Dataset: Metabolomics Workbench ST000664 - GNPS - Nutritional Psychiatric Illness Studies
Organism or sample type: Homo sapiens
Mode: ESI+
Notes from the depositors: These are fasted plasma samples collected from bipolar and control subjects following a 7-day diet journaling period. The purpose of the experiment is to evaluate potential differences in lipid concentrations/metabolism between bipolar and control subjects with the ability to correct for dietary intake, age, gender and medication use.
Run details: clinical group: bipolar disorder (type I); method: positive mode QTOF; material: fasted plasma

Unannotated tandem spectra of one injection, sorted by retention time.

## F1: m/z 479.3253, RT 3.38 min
Peak, mass, INTENSITY
1, 59.0628, 0.529
2, 100.1123, 0.041
3, 195.0354, 0.093
4, 314.9707, 0.041
5, 314.9903, 0.073
6, 479.3219, 1.000

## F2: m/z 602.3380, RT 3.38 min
Peak, mass, INTENSITY
1, 81.0190, 0.061
2, 217.0178, 0.923
3, 220.1665, 0.153
4, 221.1742, 0.559
5, 250.1778, 0.632
6, 266.1744, 0.343
7, 362.3007, 0.264
8, 408.3046, 1.000
9, 482.2056, 0.059
10, 602.3343, 0.801

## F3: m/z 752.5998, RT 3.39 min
Peak, mass, INTENSITY
1, 81.0169, 0.191
2, 184.0708, 0.623
3, 221.1730, 0.511
4, 250.1734, 0.671
5, 266.1659, 0.231
6, 309.2134, 0.124
7, 408.3126, 1.000
8, 421.2348, 0.580

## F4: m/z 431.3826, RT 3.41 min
Peak, mass, INTENSITY
1, 116.9672, 0.232
2, 161.0341, 0.053
3, 195.0348, 0.643
4, 237.0830, 1.000
5, 413.3238, 0.121
6, 431.3869, 0.190

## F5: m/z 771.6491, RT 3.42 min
Peak, mass, INTENSITY
1, 163.1497, 0.279
2, 184.0781, 0.276
3, 195.0325, 0.488
4, 228.1993, 0.769
5, 244.1912, 1.000
6, 351.0963, 0.327
7, 411.0302, 0.265
8, 674.5204, 0.453
9, 711.2247, 0.814
10, 771.6489, 0.889

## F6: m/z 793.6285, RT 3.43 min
Peak, mass, INTENSITY
1, 220.1683, 0.257
2, 221.1756, 0.503
3, 250.1748, 0.854
4, 362.3091, 0.188
5, 408.2935, 1.000
6, 408.3146, 0.217
7, 599.4474, 0.303
8, 599.4711, 0.545
9, 775.5325, 0.574
10, 793.6230, 0.674

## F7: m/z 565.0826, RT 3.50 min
Peak, mass, INTENSITY
1, 116.9648, 0.046
2, 195.0354, 0.346
3, 310.9982, 0.086
4, 329.0089, 0.158
5, 371.0531, 1.000
6, 565.0771, 0.112

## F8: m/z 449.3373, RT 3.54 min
Peak, mass, INTENSITY
1, 59.0629, 1.000
2, 195.0314, 0.074
3, 341.2950, 0.088
4, 342.3036, 0.125
5, 367.2788, 0.122
6, 389.0642, 0.141
7, 414.3153, 0.161
8, 414.3364, 0.145
9, 432.2974, 0.066
10, 432.3363, 0.132

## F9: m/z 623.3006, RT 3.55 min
Peak, mass, INTENSITY
1, 59.0627, 0.121
2, 195.0400, 0.012
3, 371.0535, 0.146
4, 561.2447, 0.012
5, 561.2720, 0.032
6, 561.3150, 0.016
7, 563.2188, 0.061
8, 588.5136, 0.013
9, 605.4896, 0.031
10, 623.2995, 1.000

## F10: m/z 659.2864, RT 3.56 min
Peak, mass, INTENSITY
1, 133.0865, 0.050
2, 177.1109, 0.083
3, 539.2486, 0.105
4, 539.2901, 0.034
5, 555.0115, 0.052
6, 555.2490, 0.204
7, 599.2667, 0.033
8, 642.2544, 0.034
9, 650.9698, 0.132
10, 659.2781, 1.000

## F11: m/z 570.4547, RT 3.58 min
Peak, mass, INTENSITY
1, 89.0628, 0.086
2, 133.0860, 0.134
3, 177.1121, 0.075
4, 371.2062, 0.052
5, 371.2276, 0.282
6, 429.0247, 0.058
7, 466.2846, 0.068
8, 517.4531, 0.088
9, 535.4705, 0.090
10, 570.4600, 1.000

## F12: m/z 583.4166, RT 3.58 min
Peak, mass, INTENSITY
1, 116.9676, 0.089
2, 195.0354, 1.000
3, 371.0533, 0.868
4, 389.0631, 0.392
5, 479.2620, 0.088
6, 565.0826, 0.168
7, 565.4041, 0.074
8, 566.2510, 0.156
9, 583.4119, 0.331

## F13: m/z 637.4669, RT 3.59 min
Peak, mass, INTENSITY
1, 133.0839, 0.083
2, 177.1096, 0.081
3, 195.0342, 0.075
4, 443.2441, 0.110
5, 443.3486, 0.051
6, 576.4111, 0.117
7, 577.2322, 0.050
8, 581.2458, 0.213
9, 628.9542, 0.201
10, 637.4686, 1.000

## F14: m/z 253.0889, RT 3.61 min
Peak, mass, INTENSITY
1, 59.0631, 0.383
2, 116.9681, 0.643
3, 134.9801, 0.058
4, 195.0366, 1.000
5, 253.0918, 0.108

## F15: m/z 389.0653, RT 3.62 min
Peak, mass, INTENSITY
1, 116.9683, 0.298
2, 195.0364, 1.000
3, 371.0541, 0.224
4, 389.0661, 0.075

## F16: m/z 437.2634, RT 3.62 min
Peak, mass, INTENSITY
1, 59.0630, 0.506
2, 116.9692, 0.077
3, 195.0322, 0.075
4, 243.0785, 0.167
5, 256.9624, 0.616
6, 314.9828, 0.190
7, 316.9893, 0.365
8, 419.3462, 0.328
9, 419.3805, 0.073
10, 437.2613, 1.000

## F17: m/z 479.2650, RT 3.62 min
Peak, mass, INTENSITY
1, 195.0351, 0.165
2, 213.0101, 0.080
3, 314.9832, 0.387
4, 359.0262, 0.138
5, 396.9914, 0.145
6, 405.2261, 0.457
7, 419.2432, 0.186
8, 461.1892, 0.078
9, 462.2856, 0.117
10, 479.2591, 1.000

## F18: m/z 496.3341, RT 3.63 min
Peak, mass, INTENSITY
1, 89.0629, 0.178
2, 133.0840, 0.064
3, 177.1125, 0.082
4, 184.0761, 0.168
5, 184.0884, 0.031
6, 217.0185, 0.050
7, 283.1745, 0.370
8, 479.3908, 0.037
9, 496.3313, 1.000

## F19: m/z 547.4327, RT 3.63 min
Peak, mass, INTENSITY
1, 59.0640, 0.351
2, 195.0426, 0.086
3, 217.0125, 0.091
4, 427.0164, 1.000
5, 445.0171, 0.130
6, 467.4295, 0.089
7, 487.0287, 0.471
8, 487.0553, 0.170
9, 487.2527, 0.227
10, 547.4347, 0.689

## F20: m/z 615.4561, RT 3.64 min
Peak, mass, INTENSITY
1, 133.0856, 0.098
2, 195.0337, 0.076
3, 281.2489, 0.053
4, 421.3404, 0.033
5, 481.2178, 0.280
6, 495.2246, 0.031
7, 555.2564, 0.535
8, 606.9349, 0.078
9, 607.4462, 0.044
10, 615.4582, 1.000

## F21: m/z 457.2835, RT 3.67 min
Peak, mass, INTENSITY
1, 323.2257, 1.000
2, 341.2355, 0.108
3, 397.2618, 0.130
4, 457.2811, 0.866

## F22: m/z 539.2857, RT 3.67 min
Peak, mass, INTENSITY
1, 213.0025, 0.043
2, 405.2296, 0.180
3, 479.2680, 1.000
4, 539.2843, 0.283

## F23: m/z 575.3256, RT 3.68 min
Peak, mass, INTENSITY
1, 217.0176, 1.000
2, 381.2968, 0.112
3, 575.3297, 0.325

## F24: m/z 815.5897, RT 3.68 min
Peak, mass, INTENSITY
1, 323.2261, 0.268
2, 341.2381, 0.047
3, 397.2622, 0.104
4, 415.2719, 0.069
5, 457.2844, 1.000
6, 663.5233, 0.100
7, 681.5336, 0.090
8, 755.5660, 0.405
9, 815.5894, 0.897

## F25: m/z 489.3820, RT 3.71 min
Peak, mass, INTENSITY
1, 181.9540, 0.528
2, 237.0816, 0.115
3, 341.2961, 0.079
4, 341.3052, 0.165
5, 412.2489, 0.086
6, 448.2141, 1.000
7, 448.2571, 0.162
8, 454.3644, 0.281
9, 472.2506, 0.162
10, 472.2751, 0.092

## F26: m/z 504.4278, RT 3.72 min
Peak, mass, INTENSITY
1, 156.1496, 0.093
2, 177.0447, 0.190
3, 178.0199, 0.184
4, 341.2998, 0.215
5, 428.3665, 0.362
6, 444.2648, 0.223
7, 444.3082, 0.357
8, 446.3713, 0.274
9, 469.3496, 0.459
10, 504.4213, 1.000

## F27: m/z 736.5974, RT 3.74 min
Peak, mass, INTENSITY
1, 341.3030, 0.155
2, 342.3066, 0.147
3, 343.3120, 0.081
4, 359.3160, 0.144
5, 360.3188, 0.225
6, 361.3224, 0.120
7, 377.3454, 0.121
8, 378.2897, 0.965
9, 557.4437, 1.000
10, 736.6007, 0.147

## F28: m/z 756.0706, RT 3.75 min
Peak, mass, INTENSITY
1, 323.2271, 0.395
2, 397.2676, 1.000
3, 398.2755, 0.283
4, 415.2763, 0.416
5, 576.4111, 0.198
6, 576.9222, 0.176
7, 663.5181, 0.435
8, 664.5066, 0.164
9, 681.5383, 0.413
10, 682.5170, 0.203

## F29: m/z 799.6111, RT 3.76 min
Peak, mass, INTENSITY
1, 399.2953, 0.127
2, 423.2934, 0.044
3, 440.9825, 0.044
4, 441.3048, 1.000
5, 665.5501, 0.198
6, 739.5898, 0.854
7, 799.6092, 0.627

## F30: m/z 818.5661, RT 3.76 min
Peak, mass, INTENSITY
1, 323.2254, 0.175
2, 341.2355, 0.028
3, 397.2591, 0.068
4, 460.2584, 0.684
5, 681.5340, 0.030
6, 755.5681, 0.056
7, 756.5776, 0.039
8, 818.5657, 1.000

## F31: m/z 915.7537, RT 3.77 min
Peak, mass, INTENSITY
1, 378.2899, 0.468
2, 557.4440, 1.000
3, 557.9449, 0.109
4, 736.5958, 0.278

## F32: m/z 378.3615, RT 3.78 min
Peak, mass, INTENSITY
1, 267.2692, 0.046
2, 268.2722, 0.051
3, 269.2754, 0.144
4, 287.2842, 0.042
5, 341.3054, 0.074
6, 343.3119, 1.000
7, 361.3226, 0.548

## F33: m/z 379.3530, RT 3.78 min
Peak, mass, INTENSITY
1, 57.0727, 0.041
2, 149.0189, 0.048
3, 268.2731, 0.117
4, 270.2830, 0.096
5, 342.3112, 0.160
6, 344.3160, 1.000
7, 361.3278, 0.062
8, 362.3226, 0.649
9, 379.3528, 0.110

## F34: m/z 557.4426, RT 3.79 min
Peak, mass, INTENSITY
1, 223.0473, 0.057
2, 245.1594, 0.110
3, 323.2264, 0.356
4, 341.3071, 0.057
5, 378.2904, 1.000
6, 378.7901, 0.050
7, 415.2722, 0.140
8, 557.4426, 0.490

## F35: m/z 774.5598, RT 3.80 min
Peak, mass, INTENSITY
1, 184.0657, 0.051
2, 184.0794, 0.087
3, 323.2212, 0.186
4, 333.1855, 0.051
5, 381.2857, 0.135
6, 381.3024, 0.405
7, 415.2043, 0.115
8, 416.2074, 0.096
9, 756.5485, 0.103
10, 774.5551, 1.000

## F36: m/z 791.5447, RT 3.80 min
Peak, mass, INTENSITY
1, 323.2274, 0.199
2, 341.2378, 0.029
3, 397.2636, 0.104
4, 415.2755, 0.096
5, 433.2401, 0.105
6, 489.3154, 0.029
7, 663.5246, 0.166
8, 681.5345, 0.208
9, 755.5696, 0.358
10, 791.5500, 1.000

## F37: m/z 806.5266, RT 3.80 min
Peak, mass, INTENSITY
1, 181.9512, 0.202
2, 184.0728, 0.128
3, 338.2068, 0.092
4, 341.3035, 0.093
5, 412.2280, 0.083
6, 448.2166, 1.000
7, 678.5048, 0.107
8, 696.5219, 0.090
9, 770.5521, 0.154
10, 770.5709, 0.120

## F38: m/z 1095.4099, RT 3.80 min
Peak, mass, INTENSITY
1, 378.2893, 0.309
2, 378.7936, 0.162
3, 557.4448, 0.957
4, 557.9417, 1.000
5, 736.5983, 0.189
6, 737.0988, 0.342
7, 916.2557, 0.119
8, 916.7614, 0.042

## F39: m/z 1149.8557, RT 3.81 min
Peak, mass, INTENSITY
1, 663.5311, 0.041
2, 755.5653, 0.185
3, 791.5479, 1.000
4, 1149.8638, 0.121

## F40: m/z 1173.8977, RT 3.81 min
Peak, mass, INTENSITY
1, 457.2859, 0.237
2, 755.5760, 0.240
3, 815.5889, 1.000

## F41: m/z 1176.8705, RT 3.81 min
Peak, mass, INTENSITY
1, 460.2554, 0.104
2, 755.5693, 0.208
3, 756.5745, 0.416
4, 818.5648, 1.000
5, 1114.8752, 0.055

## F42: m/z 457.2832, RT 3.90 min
Peak, mass, INTENSITY
1, 232.9836, 0.045
2, 314.9875, 0.059
3, 323.2260, 1.000
4, 341.2378, 0.125
5, 396.9868, 0.109
6, 397.2619, 0.117
7, 457.2831, 0.846

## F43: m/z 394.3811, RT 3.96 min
Peak, mass, INTENSITY
1, 59.0626, 1.000
2, 149.0240, 0.049
3, 195.1218, 0.142
4, 232.9817, 0.119
5, 293.0068, 0.110
6, 377.3225, 0.105
7, 394.3831, 0.282

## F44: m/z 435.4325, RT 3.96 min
Peak, mass, INTENSITY
1, 100.1125, 1.000
2, 195.0369, 0.270
3, 314.9866, 0.924
4, 323.2363, 0.186
5, 332.9879, 0.091
6, 374.9794, 0.078
7, 375.2719, 0.175
8, 417.3649, 0.184
9, 418.3516, 0.143
10, 435.4297, 0.348

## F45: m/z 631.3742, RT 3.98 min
Peak, mass, INTENSITY
1, 59.0621, 0.191
2, 356.0719, 0.359
3, 357.0664, 0.377
4, 358.0673, 0.333
5, 371.1033, 0.286
6, 372.0965, 0.381
7, 373.1005, 0.509
8, 374.0980, 0.511
9, 596.1689, 0.169
10, 631.3746, 1.000

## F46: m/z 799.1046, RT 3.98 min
Peak, mass, INTENSITY
1, 217.0180, 0.583
2, 411.0455, 1.000
3, 587.0547, 0.157
4, 605.0747, 0.328
5, 781.0660, 0.040
6, 799.1098, 0.087

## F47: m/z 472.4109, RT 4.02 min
Peak, mass, INTENSITY
1, 59.0625, 0.869
2, 100.1114, 0.143
3, 195.0276, 0.280
4, 205.9962, 0.164
5, 217.0194, 0.169
6, 338.2007, 1.000
7, 341.3066, 0.317
8, 413.2712, 0.388
9, 454.2567, 0.122
10, 472.4060, 0.135

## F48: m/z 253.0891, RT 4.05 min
Peak, mass, INTENSITY
1, 59.0629, 0.426
2, 116.9684, 0.714
3, 134.9781, 0.062
4, 195.0361, 1.000
5, 253.0896, 0.129

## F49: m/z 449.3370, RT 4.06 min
Peak, mass, INTENSITY
1, 59.0629, 0.857
2, 195.0358, 0.117
3, 414.3387, 0.130
4, 449.3395, 1.000

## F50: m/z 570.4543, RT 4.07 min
Peak, mass, INTENSITY
1, 89.0617, 0.041
2, 133.0855, 0.037
3, 177.0918, 0.135
4, 177.1056, 0.039
5, 217.0170, 0.043
6, 371.2291, 0.324
7, 517.4853, 0.037
8, 553.4473, 0.040
9, 553.4788, 0.035
10, 570.4520, 1.000

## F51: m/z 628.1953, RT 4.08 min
Peak, mass, INTENSITY
1, 223.0629, 0.202
2, 266.9978, 0.201
3, 281.0504, 0.170
4, 341.0214, 0.198
5, 355.0698, 0.918
6, 371.1003, 1.000
7, 429.0934, 0.102
8, 445.1211, 0.289
9, 611.2939, 0.096
10, 628.1942, 0.567

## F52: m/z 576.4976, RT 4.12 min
Peak, mass, INTENSITY
1, 217.0202, 0.085
2, 279.2324, 0.505
3, 429.3743, 0.055
4, 457.2870, 0.066
5, 496.4188, 0.047
6, 523.4482, 0.068
7, 541.4553, 0.130
8, 559.4694, 1.000
9, 576.4932, 0.713

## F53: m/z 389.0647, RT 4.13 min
Peak, mass, INTENSITY
1, 116.9676, 0.287
2, 195.0358, 1.000
3, 371.0551, 0.220
4, 389.0630, 0.076

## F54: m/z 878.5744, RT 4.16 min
Peak, mass, INTENSITY
1, 415.1768, 0.787
2, 471.2390, 0.846
3, 527.2885, 0.735
4, 527.3096, 0.431
5, 563.2299, 0.512
6, 581.2430, 0.503
7, 619.2911, 0.407
8, 675.3528, 0.651
9, 693.3604, 0.770
10, 749.4313, 1.000

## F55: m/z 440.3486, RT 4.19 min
Peak, mass, INTENSITY
1, 89.0601, 0.119
2, 107.0723, 0.230
3, 149.0270, 0.066
4, 167.0366, 0.133
5, 257.9164, 0.086
6, 279.1620, 0.090
7, 303.2908, 1.000
8, 381.2935, 0.210
9, 423.3331, 0.360
10, 423.3785, 0.111

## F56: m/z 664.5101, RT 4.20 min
Peak, mass, INTENSITY
1, 59.0510, 0.085
2, 173.1522, 0.118
3, 231.1977, 0.084
4, 470.3926, 0.154
5, 495.2665, 0.085
6, 584.4908, 0.103
7, 608.3916, 0.089
8, 647.3884, 0.090
9, 656.5162, 0.091
10, 664.5113, 1.000

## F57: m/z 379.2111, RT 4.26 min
Peak, mass, INTENSITY
1, 149.0234, 0.375
2, 196.9503, 0.262
3, 214.9547, 1.000
4, 217.0170, 0.314
5, 232.9641, 0.204
6, 256.9695, 0.299
7, 258.9615, 0.301
8, 280.0997, 0.548
9, 280.1189, 0.201
10, 318.9851, 0.214

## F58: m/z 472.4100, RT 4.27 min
Peak, mass, INTENSITY
1, 59.0628, 0.460
2, 308.0151, 0.050
3, 338.2393, 0.123
4, 339.3153, 0.026
5, 351.2600, 0.156
6, 352.2691, 0.215
7, 412.2896, 0.058
8, 413.2629, 0.073
9, 455.2594, 0.076
10, 472.4058, 1.000

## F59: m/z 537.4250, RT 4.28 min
Peak, mass, INTENSITY
1, 59.0631, 0.228
2, 195.0375, 0.414
3, 239.0014, 0.199
4, 281.0566, 0.108
5, 282.0532, 0.573
6, 477.3054, 0.127
7, 477.3223, 0.211
8, 504.1051, 0.303
9, 520.1329, 0.367
10, 537.4265, 1.000

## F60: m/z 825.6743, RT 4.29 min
Peak, mass, INTENSITY
1, 117.0919, 0.043
2, 175.1327, 0.073
3, 233.1740, 0.066
4, 291.2170, 0.041
5, 541.3950, 1.000
6, 808.6498, 0.348
7, 825.6740, 0.665

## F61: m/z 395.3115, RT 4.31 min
Peak, mass, INTENSITY
1, 59.0620, 0.051
2, 140.9855, 0.054
3, 148.8922, 0.040
4, 201.0425, 0.332
5, 232.9815, 0.144
6, 233.9842, 0.065
7, 293.0078, 0.042
8, 294.0040, 0.056
9, 335.0496, 0.093
10, 395.3107, 1.000

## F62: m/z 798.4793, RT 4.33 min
Peak, mass, INTENSITY
1, 100.1135, 0.133
2, 184.0732, 1.000
3, 521.4607, 0.210
4, 605.0670, 0.167
5, 699.3644, 0.395
6, 738.3889, 0.222
7, 780.5275, 0.655
8, 780.5552, 0.318
9, 780.5824, 0.180
10, 795.9455, 0.115

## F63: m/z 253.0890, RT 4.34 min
Peak, mass, INTENSITY
1, 59.0630, 0.351
2, 116.9683, 0.671
3, 134.9779, 0.061
4, 195.0363, 1.000
5, 253.0893, 0.133

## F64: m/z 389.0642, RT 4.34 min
Peak, mass, INTENSITY
1, 116.9683, 0.346
2, 134.9791, 0.052
3, 195.0363, 1.000
4, 371.0532, 0.230
5, 389.0660, 0.078

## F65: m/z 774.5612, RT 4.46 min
Peak, mass, INTENSITY
1, 184.0730, 0.225
2, 756.5480, 0.423
3, 774.5599, 1.000

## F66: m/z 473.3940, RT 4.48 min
Peak, mass, INTENSITY
1, 59.0626, 1.000
2, 116.9677, 0.140
3, 195.0367, 0.688
4, 195.0591, 0.097
5, 237.0840, 0.277
6, 279.0927, 0.409
7, 390.9901, 0.129
8, 456.1234, 0.074
9, 473.3958, 0.973

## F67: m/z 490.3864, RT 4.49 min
Peak, mass, INTENSITY
1, 59.0627, 0.033
2, 100.1139, 0.349
3, 103.0426, 0.018
4, 195.0375, 0.137
5, 237.0890, 0.040
6, 490.3877, 1.000

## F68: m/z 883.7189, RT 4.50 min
Peak, mass, INTENSITY
1, 117.0914, 0.042
2, 175.1332, 0.069
3, 233.1744, 0.060
4, 291.2184, 0.048
5, 599.4348, 1.000
6, 866.6895, 0.307
7, 883.7131, 0.813

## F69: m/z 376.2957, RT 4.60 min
Peak, mass, INTENSITY
1, 71.0864, 0.068
2, 109.1054, 0.057
3, 123.1181, 0.048
4, 256.9598, 0.091
5, 267.2669, 0.229
6, 315.9938, 0.090
7, 341.3026, 1.000
8, 359.3179, 0.437
9, 374.2726, 0.083
10, 376.2951, 0.855

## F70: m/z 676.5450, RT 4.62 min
Peak, mass, INTENSITY
1, 303.3041, 0.055
2, 304.3085, 0.053
3, 321.3163, 0.119
4, 322.3165, 0.106
5, 338.3432, 1.000
6, 339.3466, 0.966

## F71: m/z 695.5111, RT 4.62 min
Peak, mass, INTENSITY
1, 59.0632, 0.016
2, 146.9813, 0.018
3, 512.4438, 0.350
4, 580.5392, 0.337
5, 580.5690, 0.019
6, 636.4408, 0.305
7, 695.5049, 1.000

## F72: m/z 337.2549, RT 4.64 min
Peak, mass, INTENSITY
1, 59.0623, 0.120
2, 116.9679, 0.190
3, 126.0928, 0.099
4, 174.9201, 0.220
5, 186.9528, 0.080
6, 201.0445, 0.263
7, 216.9476, 0.086
8, 277.0170, 0.065
9, 277.0269, 0.146
10, 279.0959, 1.000

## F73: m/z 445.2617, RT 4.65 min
Peak, mass, INTENSITY
1, 164.9857, 0.096
2, 178.9981, 0.105
3, 195.0380, 0.044
4, 247.0669, 0.136
5, 312.2888, 0.135
6, 341.0151, 0.052
7, 427.2552, 1.000

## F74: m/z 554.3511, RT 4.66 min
Peak, mass, INTENSITY
1, 217.0186, 1.000
2, 223.0613, 0.081
3, 281.0525, 0.044
4, 355.0629, 0.171
5, 371.1040, 0.155
6, 494.2621, 0.056
7, 554.3522, 0.260

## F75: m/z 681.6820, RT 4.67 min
Peak, mass, INTENSITY
1, 59.0638, 0.080
2, 344.3516, 0.408
3, 495.2592, 0.082
4, 496.2649, 0.185
5, 552.3179, 0.114
6, 552.3417, 0.086
7, 608.3999, 0.410
8, 621.3045, 0.307
9, 621.3561, 0.076
10, 664.4562, 1.000

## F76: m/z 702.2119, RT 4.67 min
Peak, mass, INTENSITY
1, 223.0645, 0.141
2, 266.9965, 0.114
3, 281.0509, 0.253
4, 297.0840, 0.152
5, 341.0195, 0.375
6, 355.0716, 0.929
7, 371.0997, 0.695
8, 429.0913, 0.426
9, 445.1191, 0.524
10, 702.2112, 1.000

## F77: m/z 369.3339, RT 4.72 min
Peak, mass, INTENSITY
1, 57.0713, 0.018
2, 137.1328, 0.019
3, 195.0419, 0.022
4, 324.3233, 0.341
5, 324.3688, 0.014
6, 369.3367, 1.000

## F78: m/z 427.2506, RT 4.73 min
Peak, mass, INTENSITY
1, 164.9863, 0.129
2, 179.0023, 0.226
3, 180.9812, 0.031
4, 194.9998, 0.035
5, 217.0173, 0.023
6, 232.9920, 0.031
7, 247.0668, 0.096
8, 261.0822, 0.074
9, 277.0759, 0.022
10, 427.2539, 1.000

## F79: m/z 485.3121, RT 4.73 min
Peak, mass, INTENSITY
1, 351.2550, 1.000
2, 369.2682, 0.193
3, 407.2892, 0.050
4, 425.2954, 0.082
5, 485.3152, 0.939

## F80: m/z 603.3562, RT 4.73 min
Peak, mass, INTENSITY
1, 217.0190, 1.000
2, 409.2146, 0.043
3, 409.3317, 0.155
4, 483.2187, 0.059
5, 523.2465, 0.061
6, 543.2078, 0.050
7, 603.3646, 0.637

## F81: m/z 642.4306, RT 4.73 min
Peak, mass, INTENSITY
1, 119.0855, 0.249
2, 195.0360, 0.104
3, 372.0663, 0.066
4, 390.0812, 0.105
5, 491.3259, 0.118
6, 566.0919, 0.066
7, 623.5013, 0.101
8, 625.3176, 0.224
9, 625.4141, 1.000
10, 642.4335, 0.446

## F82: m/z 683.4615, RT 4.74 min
Peak, mass, INTENSITY
1, 59.0639, 0.129
2, 500.4372, 0.416
3, 510.1864, 0.086
4, 621.2673, 0.118
5, 622.3055, 0.130
6, 623.2512, 0.071
7, 623.2983, 0.178
8, 623.3328, 0.498
9, 624.4321, 0.685
10, 683.4694, 1.000

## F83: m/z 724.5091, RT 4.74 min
Peak, mass, INTENSITY
1, 100.1177, 0.042
2, 119.0865, 0.199
3, 184.0722, 1.000
4, 625.4252, 0.070
5, 667.2180, 0.109
6, 683.2271, 0.493
7, 683.2517, 0.522
8, 683.2984, 0.110

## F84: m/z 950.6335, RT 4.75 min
Peak, mass, INTENSITY
1, 259.1691, 0.069
2, 543.2933, 0.060
3, 599.3561, 0.064
4, 691.3444, 0.099
5, 709.3524, 0.217
6, 747.4106, 0.081
7, 765.4140, 0.211
8, 803.4703, 0.095
9, 821.4814, 0.187
10, 950.6323, 1.000

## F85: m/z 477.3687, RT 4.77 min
Peak, mass, INTENSITY
1, 59.0624, 1.000
2, 59.0704, 0.150
3, 279.1420, 0.111

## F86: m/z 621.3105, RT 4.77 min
Peak, mass, INTENSITY
1, 223.0524, 0.132
2, 271.2060, 0.099
3, 279.1145, 0.137
4, 335.1771, 0.141
5, 397.0614, 0.045
6, 433.1535, 0.057
7, 453.1225, 0.216
8, 509.1836, 0.602
9, 565.2463, 0.397
10, 621.3069, 1.000

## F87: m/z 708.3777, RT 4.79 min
Peak, mass, INTENSITY
1, 88.0770, 0.101
2, 509.1804, 0.019
3, 565.2440, 0.012
4, 621.3054, 0.142
5, 708.3766, 1.000

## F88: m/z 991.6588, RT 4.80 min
Peak, mass, INTENSITY
1, 59.0655, 0.039
2, 371.2382, 0.057
3, 621.2886, 0.051
4, 621.3057, 0.104
5, 621.3383, 0.033
6, 622.3234, 0.110
7, 639.3522, 0.033
8, 679.3765, 0.115
9, 970.9262, 0.082
10, 991.6570, 1.000

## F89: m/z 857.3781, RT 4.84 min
Peak, mass, INTENSITY
1, 195.0359, 0.194
2, 237.0835, 1.000
3, 857.3820, 0.476

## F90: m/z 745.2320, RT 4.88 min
Peak, mass, INTENSITY
1, 59.0628, 0.110
2, 125.1089, 0.170
3, 184.0721, 0.064
4, 643.2823, 0.038
5, 657.5036, 0.011
6, 685.3594, 0.050
7, 728.4860, 0.013
8, 728.5552, 0.020
9, 742.8452, 0.020
10, 745.2411, 1.000

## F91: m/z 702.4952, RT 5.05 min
Peak, mass, INTENSITY
1, 184.0742, 1.000
2, 266.9993, 0.172
3, 281.0526, 0.254
4, 341.0196, 0.272
5, 355.0703, 0.574
6, 371.0993, 0.557
7, 429.0893, 0.504
8, 445.1261, 0.292
9, 519.1396, 0.171
10, 643.2823, 0.215

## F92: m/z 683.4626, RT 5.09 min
Peak, mass, INTENSITY
1, 59.0634, 0.095
2, 237.0813, 0.056
3, 384.2409, 0.041
4, 494.3886, 0.114
5, 622.3298, 0.042
6, 623.2881, 0.136
7, 623.3377, 0.209
8, 666.3140, 0.032
9, 666.4384, 0.062
10, 683.4592, 1.000

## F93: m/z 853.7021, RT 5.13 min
Peak, mass, INTENSITY
1, 117.0900, 0.055
2, 175.1343, 0.078
3, 233.1740, 0.074
4, 291.2151, 0.052
5, 349.2541, 0.061
6, 541.3945, 1.000
7, 697.5294, 0.078
8, 836.6745, 0.246
9, 836.7057, 0.111
10, 853.7097, 0.800

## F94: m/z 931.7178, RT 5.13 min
Peak, mass, INTENSITY
1, 259.1779, 0.035
2, 647.4359, 0.806
3, 869.4337, 0.035
4, 871.4758, 0.256
5, 871.5311, 0.039
6, 914.6600, 0.064
7, 914.6820, 0.185
8, 914.7125, 0.135
9, 931.7184, 1.000

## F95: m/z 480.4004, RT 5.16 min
Peak, mass, INTENSITY
1, 163.1553, 0.055
2, 174.1465, 0.040
3, 281.0523, 0.076
4, 307.3022, 0.046
5, 355.0930, 0.063
6, 427.3493, 0.069
7, 445.3736, 0.462
8, 463.3576, 0.057
9, 463.3858, 0.057
10, 480.4023, 1.000

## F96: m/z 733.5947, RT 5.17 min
Peak, mass, INTENSITY
1, 184.0736, 0.290
2, 675.5442, 1.000
3, 733.5942, 0.117

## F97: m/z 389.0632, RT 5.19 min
Peak, mass, INTENSITY
1, 116.9683, 0.309
2, 134.9778, 0.045
3, 195.0366, 1.000
4, 371.0560, 0.192
5, 389.0660, 0.065

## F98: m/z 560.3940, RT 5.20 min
Peak, mass, INTENSITY
1, 116.9679, 0.116
2, 152.9864, 0.086
3, 195.0348, 1.000
4, 560.3916, 0.197

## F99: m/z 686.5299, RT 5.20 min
Peak, mass, INTENSITY
1, 125.0036, 0.050
2, 184.0743, 0.454
3, 514.4642, 0.303
4, 638.4539, 0.563
5, 645.2468, 0.067
6, 675.5453, 1.000
7, 676.5396, 0.059

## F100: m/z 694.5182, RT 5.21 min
Peak, mass, INTENSITY
1, 458.4145, 0.043
2, 474.4536, 0.053
3, 492.4676, 0.047
4, 492.4906, 0.097
5, 579.5377, 0.858
6, 654.4201, 0.041
7, 664.9625, 0.060
8, 664.9986, 0.047
9, 677.4517, 0.094
10, 694.5204, 1.000
